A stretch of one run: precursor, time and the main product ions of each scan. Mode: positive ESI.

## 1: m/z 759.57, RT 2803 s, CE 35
    Peak m/z            I
-------------------------
      237.06           39
      281.27            6
      443.40           20
      452.96            5
      478.39           65
      479.39           53
      480.30           10
      481.15           22
      494.46           13
      496.21           56
      497.29           11
      502.42          100
      503.40           11
      504.54           16
      505.54           10
      520.41           30
      533.66           24
      558.66           50
      575.40           34
      576.68           12
      587.72            5
      597.19           23
      605.83           10
      610.60           10
      640.31           25
      644.13           12
      645.06            9
      685.55           11
      699.29            5
      715.56           23
      727.37           22
      731.67           10
      739.94            7
      741.30           11
      742.62           13
      743.55            6

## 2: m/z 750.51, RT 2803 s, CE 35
    Peak m/z            I
-------------------------
      290.63            5
      382.05            6
      425.32            8
      472.33           80
      476.19           13
      490.34            8
      498.41            7
      500.32          100
      502.34           11
      518.23           78
      524.37            7
      533.09            5
      553.47            9
      567.46           24
      588.19           27
      595.13            6
      609.47           71
      666.28           20
      691.33           53
      704.26            6
      732.54            7

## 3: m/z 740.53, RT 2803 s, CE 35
    Peak m/z            I
-------------------------
      598.89           11
      599.52          100

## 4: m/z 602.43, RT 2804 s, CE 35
    Peak m/z            I
-------------------------
      203.23            4
      207.19            7
      209.31            7
      211.21            5
      221.12           28
      222.18           12
      287.36            6
      301.20           12
      302.27            4
      375.32            6
      393.22           13
      394.29           11
      421.37            5
      422.35            4
      491.47           13
      492.36           19
      509.29           20
      510.34           23
      565.33            6
      566.31           14
      583.40           51
      584.34          100

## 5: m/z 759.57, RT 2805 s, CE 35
    Peak m/z            I
-------------------------
      315.28           16
      397.37           10
      403.33           18
      415.39            9
      462.33            9
      476.39           10
      478.32           76
      478.96           12
      479.58           31
      483.36           13
      494.60           27
      496.44          100
      497.50           15
      502.32           85
      503.19           11
      504.51           19
      522.37           22
      529.00           33
      540.94            8
      553.46           78
      558.55           42
      575.45           55
      576.31            8
      583.67           17
      585.90            9
      603.43            9
      605.48           12
      629.42            8
      640.20           35
      647.63           10
      656.66           12
      658.92           13
      713.60           52
      715.74           16
      735.76           14
      741.06           30

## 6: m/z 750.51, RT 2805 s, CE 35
    Peak m/z            I
-------------------------
      219.55           12
      236.20            9
      255.37            7
      320.18           22
      353.22           14
      363.35           20
      437.07           25
      472.31           36
      490.25           26
      499.79           11
      518.21           50
      549.67           40
      567.59           16
      588.71           23
      593.32           13
      595.61           18
      609.46          100
      617.35            7
      690.71            4
      691.36           59
      717.18           29
      731.54           24
      733.85           16
      750.68           16

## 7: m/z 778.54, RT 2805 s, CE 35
    Peak m/z            I
-------------------------
      341.48           25
      369.24           21
      381.26            7
      419.39            7
      434.18           10
      440.36            7
      441.13            7
      455.86            7
      467.31           17
      498.37           16
      500.30           83
      502.80           16
      503.47           24
      504.39            9
      516.41           13
      518.33           42
      519.54           12
      521.30           19
      566.11            8
      575.40           12
      585.59           21
      600.38           12
      615.61           27
      624.11            8
      638.52           14
      670.53           12
      686.81           12
      706.84            8
      718.59           14
      719.49           22
      723.50           17
      735.34           26
      737.63           11
      744.28            8
      760.06          100
      760.77           10

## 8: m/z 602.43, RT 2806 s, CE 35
    Peak m/z            I
-------------------------
      191.16            4
      195.13            4
      203.30            6
      209.25            6
      221.22           19
      222.31            8
      287.33            6
      301.19            6
      393.30            9
      394.39            8
      491.29           11
      492.39           19
      509.39           11
      510.41           27
      566.46           14
      583.40           38
      584.37          100

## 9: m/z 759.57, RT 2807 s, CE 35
    Peak m/z            I
-------------------------
      306.51           18
      310.07           25
      329.22           10
      353.13           10
      367.63           10
      395.30           14
      443.43           22
      451.50           11
      461.33           14
      472.41            5
      477.36           17
      478.33           89
      479.11           12
      496.50           30
      497.34           18
      499.63           25
      501.26            4
      502.27           89
      502.91            9
      503.79            9
      505.22           54
      520.35            4
      521.67           16
      545.46            6
      553.72           43
      558.75          100
      575.14            8
      576.73            7
      597.31           10
      599.54           24
      618.02            4
      631.46            5
      683.68           14
      709.60            9
      715.60            7

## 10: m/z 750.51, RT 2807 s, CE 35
    Peak m/z            I
-------------------------
      309.46           13
      312.71            5
      339.18            9
      367.49            9
      377.28           11
      397.37           11
      417.90           13
      437.29           12
      447.33           13
      471.86           13
      472.51           13
      490.22           16
      498.93           10
      500.49           69
      503.57            7
      505.48            8
      518.28           18
      534.14           20
      539.48            4
      549.28           43
      556.33           14
      567.55           19
      595.57           11
      609.28           86
      610.20            6
      686.42            5
      691.29          100
      704.20            6
      732.13            5

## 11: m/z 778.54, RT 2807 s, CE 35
    Peak m/z            I
-------------------------
      233.37           22
      267.06           11
      282.20            7
      335.40            7
      374.40            9
      375.84           19
      431.35           11
      462.35           11
      487.22           24
      495.66           10
      500.49          100
      502.83            6
      505.11            5
      518.23           86
      543.28            4
      575.64           14
      584.56           13
      585.77           13
      594.64            6
      595.84           10
      615.34            5
      617.23           15
      623.56            4
      632.81           12
      637.75           19
      638.55            8
      648.28           14
      650.55           19
      660.09           15
      688.37           19
      714.60            7
      734.85           10
      735.49           25
      751.21           11
      760.17           26
      761.04            7

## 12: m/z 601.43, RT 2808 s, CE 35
    Peak m/z            I
-------------------------
      181.28            4
      209.27            5
      221.27           23
      286.24            4
      287.29            5
      301.23            6
      375.27            8
      393.27           15
      421.18            8
      491.35           24
      509.33           27
      527.49            5
      565.35           10
      583.38          100

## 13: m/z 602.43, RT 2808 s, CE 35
    Peak m/z            I
-------------------------
      203.24            6
      207.27            5
      209.18            4
      221.13           25
      222.22            5
      283.20            5
      286.26            6
      287.27            7
      301.34           10
      302.38            4
      393.24           15
      394.36            7
      421.48            4
      491.32           12
      492.34           22
      509.30           25
      510.33           30
      546.33            5
      565.30            9
      566.38           14
      583.45           63
      584.37          100

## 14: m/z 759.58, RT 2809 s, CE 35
    Peak m/z            I
-------------------------
      275.31            9
      282.35           14
      295.36            9
      329.45            9
      334.97            7
      348.00            7
      476.53           10
      478.24           99
      479.46           17
      494.00           12
      496.32           90
      497.43           11
      502.39          100
      503.25           58
      504.65           12
      505.46           15
      515.57           12
      519.32           13
      520.30           94
      521.62            7
      529.13            9
      553.48           52
      554.16           20
      558.81           36
      574.50           13
      575.45            8
      576.58            8
      618.30           29
      696.44            5
      699.09           22
      700.79            9
      715.31           38
      731.07            9
      739.19           28
      741.55           67

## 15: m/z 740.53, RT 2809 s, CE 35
    Peak m/z            I
-------------------------
      599.45          100

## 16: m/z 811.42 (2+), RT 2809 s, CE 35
    Peak m/z            I
-------------------------
      666.23           13
      680.18           37
      680.90           15
      722.77           11
      723.57            5
      728.12            9
      736.88          100
      737.85            5
      788.26           10
      788.93            6
      793.61            7
     1066.56            5
     1164.51            5
     1165.48           14
     1166.58            5
     1222.61            7

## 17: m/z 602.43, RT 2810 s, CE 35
    Peak m/z            I
-------------------------
      181.15            5
      203.24            5
      221.17           21
      222.24           10
      287.38            4
      300.43            5
      302.27            5
      376.35            5
      378.40            5
      393.26            8
      394.36           12
      422.39            4
      491.24            6
      492.44           23
      509.41           13
      510.30           31
      565.54            4
      566.46           12
      583.52           19
      584.33          100

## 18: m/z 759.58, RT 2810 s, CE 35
    Peak m/z            I
-------------------------
      329.24            5
      355.16            8
      377.02            5
      465.53            7
      478.34           38
      495.04            6
      496.24           33
      497.24           29
      502.43          100
      504.53           24
      505.53            5
      515.42            5
      520.55           28
      521.31            8
      522.59            5
      523.68           11
      553.41           10
      558.96           16
      608.34            8
      619.49            8
      647.76            6
      677.61            4
      686.01            7
      715.27            9
      740.17            7
      741.59            9

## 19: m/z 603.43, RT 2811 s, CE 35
    Peak m/z            I
-------------------------
      209.22            6
      210.26            4
      221.15           14
      222.21           11
      227.30            5
      247.24            5
      302.29            8
      324.12            4
      388.31            4
      391.39            5
      394.37            6
      492.66            8
      493.49           19
      510.31           17
      511.32           24
      567.31           17
      584.78           24
      585.42          100

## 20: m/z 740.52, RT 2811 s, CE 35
    Peak m/z            I
-------------------------
      599.36          100

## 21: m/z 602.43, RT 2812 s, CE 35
    Peak m/z            I
-------------------------
      203.28            5
      207.16            4
      209.20            5
      221.16           23
      222.20           10
      286.25            4
      287.26            5
      301.31            8
      393.24            8
      394.37           11
      421.42            4
      422.26            5
      454.30            4
      491.35            6
      492.31           22
      509.32           14
      510.41           24
      565.44            5
      566.44           15
      583.33           33
      584.34          100

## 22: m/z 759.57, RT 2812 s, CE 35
    Peak m/z            I
-------------------------
      259.49            6
      265.17            4
      289.43            6
      329.43            5
      442.96           11
      447.10            6
      476.33           29
      478.48           29
      479.44            6
      494.20           26
      496.36          100
      500.39            9
      502.41           19
      503.32           14
      505.30            9
      509.48            5
      520.59           24
      521.51            9
      545.07           10
      553.40           19
      558.84           94
      575.21           13
      599.50            6
      617.38           16
      619.21           17
      670.64            5
      699.37            7
      715.67           12
      741.83           10

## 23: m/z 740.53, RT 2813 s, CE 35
    Peak m/z            I
-------------------------
      599.44          100

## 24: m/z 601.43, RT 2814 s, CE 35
    Peak m/z            I
-------------------------
      207.17            5
      209.20            4
      221.25           25
      287.28            5
      301.31            7
      375.35            7
      393.36           13
      421.37            6
      491.40           28
      509.35           34
      565.42           13
      583.36          100

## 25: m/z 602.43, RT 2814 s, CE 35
    Peak m/z            I
-------------------------
      181.19            5
      203.14            4
      207.32            5
      209.20            5
      221.17           29
      222.18           11
      286.24            6
      287.28            5
      301.27            8
      302.09            5
      375.35            5
      376.30            4
      393.23           12
      394.24            8
      491.31           10
      492.36           18
      509.28           17
      510.34           24
      527.37            4
      565.41            8
      566.41           14
      583.34           55
      584.36          100

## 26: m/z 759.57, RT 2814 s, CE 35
    Peak m/z            I
-------------------------
      281.25            5
      443.53            8
      446.19            6
      449.37            9
      476.31           26
      478.43          100
      479.20           11
      494.81           12
      496.38           76
      497.48           18
      501.42           12
      502.20           75
      503.34           32
      519.79            5
      520.40           24
      522.36            6
      553.33           40
      575.22           11
      661.52           10
      715.53            8
      727.70            6
      740.61            4

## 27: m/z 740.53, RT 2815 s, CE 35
    Peak m/z            I
-------------------------
      599.39          100

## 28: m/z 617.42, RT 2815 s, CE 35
    Peak m/z            I
-------------------------
      181.13            6
      209.15            7
      221.17            9
      261.31            5
      317.38            4
      331.27            4
      351.16            4
      391.25            7
      431.38           10
      525.52            9
      543.37            6
      581.31            7
      599.35          100

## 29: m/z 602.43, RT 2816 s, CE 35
    Peak m/z            I
-------------------------
      203.09            4
      207.21            6
      221.12           21
      222.31            9
      287.23            6
      301.35            6
      375.33            4
      376.42            6
      393.34            8
      394.29           12
      491.30            7
      492.44           18
      509.33           13
      510.40           28
      528.32            4
      566.40           14
      583.54           27
      584.45          100

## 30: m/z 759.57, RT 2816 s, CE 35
    Peak m/z            I
-------------------------
      217.50           25
      281.26            8
      315.16           13
      358.09           14
      409.64            7
      446.22            5
      463.40           10
      469.64            5
      476.87           16
      478.32           67
      496.33           61
      497.19           21
      502.39          100
      503.51           45
      505.37            5
      520.42           57
      521.25           11
      526.19           12
      529.03           17
      559.01           51
      581.06            7
      583.40           14
      613.04           10
      618.87            9
      671.22            8
      715.61           46
      740.91           15

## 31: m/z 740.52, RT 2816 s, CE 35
    Peak m/z            I
-------------------------
      599.36          100

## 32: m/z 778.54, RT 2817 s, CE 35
    Peak m/z            I
-------------------------
      326.31           63
      355.26           19
      363.68           49
      377.25           28
      378.14           46
      411.68           19
      429.98           26
      440.34           17
      441.07           20
      451.42           19
      453.49           50
      467.39           17
      478.42           23
      497.28          100
      500.45           71
      502.54           73
      511.32           60
      518.31           97
      570.23           24
      575.55           19
      585.46           27
      590.04           23
      609.65           58
      616.45           60
      619.34           29
      649.64           25
      650.66           19
      661.45           35
      662.47           26
      703.85           28
      735.55           35
      744.11           17
      750.51           28
      758.65           28
      760.10           44
      761.33           25

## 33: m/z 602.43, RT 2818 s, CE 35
    Peak m/z            I
-------------------------
      221.10           20
      222.10            9
      247.26            6
      286.22            5
      287.30            5
      301.29            6
      302.34            4
      393.24            9
      394.30           13
      400.36            4
      421.35            4
      426.39            5
      491.51           10
      492.32           22
      509.29           10
      510.37           28
      548.05            4
      566.35           14
      583.77           27
      584.41          100

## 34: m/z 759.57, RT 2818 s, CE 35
    Peak m/z            I
-------------------------
      230.51            8
      280.08            9
      296.28            5
      446.15            7
      477.82           48
      478.43           44
      479.34           19
      494.47            7
      496.30          100
      497.39           26
      502.37           75
      503.20            7
      504.63           21
      519.37            4
      520.41           32
      521.25            5
      522.48            6
      549.39            9
      575.33           15
      597.67           10
      657.64           11
      675.29            9
      715.68            8

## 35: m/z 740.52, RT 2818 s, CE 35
    Peak m/z            I
-------------------------
      599.40          100

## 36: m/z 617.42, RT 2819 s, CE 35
    Peak m/z            I
-------------------------
      209.12            5
      221.13           10
      225.23            5
      247.16            7
      261.40            5
      287.31            4
      289.14            4
      363.46            7
      373.19            4
      409.20            5
      431.25           16
      525.41            9
      543.39            6
      559.38            4
      581.37           12
      599.35          100

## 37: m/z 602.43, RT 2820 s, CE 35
    Peak m/z            I
-------------------------
      203.29            4
      207.28            5
      221.18           23
      222.22           11
      247.34            4
      287.17            9
      300.42            4
      301.34            8
      375.31            5
      393.10           13
      394.31           12
      491.28           14
      492.41           18
      509.42           26
      510.36           28
      528.42            4
      565.39            7
      566.43           14
      583.37           55
      584.35          100

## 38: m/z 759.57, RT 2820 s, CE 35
    Peak m/z            I
-------------------------
      299.47            8
      420.39            5
      478.39           49
      496.38           55
      502.39           72
      504.61            8
      508.66           17
      509.32            5
      520.31           18
      521.63           17
      548.06           17
      558.67          100
      575.32           13
      603.31           12
      618.66           11
      661.57            6

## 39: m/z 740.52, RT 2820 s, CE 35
    Peak m/z            I
-------------------------
      599.41          100

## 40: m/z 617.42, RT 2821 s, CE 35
    Peak m/z            I
-------------------------
      221.17           15
      225.23            5
      259.29            4
      311.29            4
      337.41            6
      363.39            8
      377.31            6
      391.32           11
      409.31            5
      431.20           14
      525.41           14
      543.44            7
      559.29            5
      581.24            7
      599.29          100

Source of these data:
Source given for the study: Spinacia oleracea
Mass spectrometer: LTQ-FT (Thermo Fisher Scientific)
Run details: organism: Spinacia oleracea; tissue: leaf; cultivar: Kanaji
Study: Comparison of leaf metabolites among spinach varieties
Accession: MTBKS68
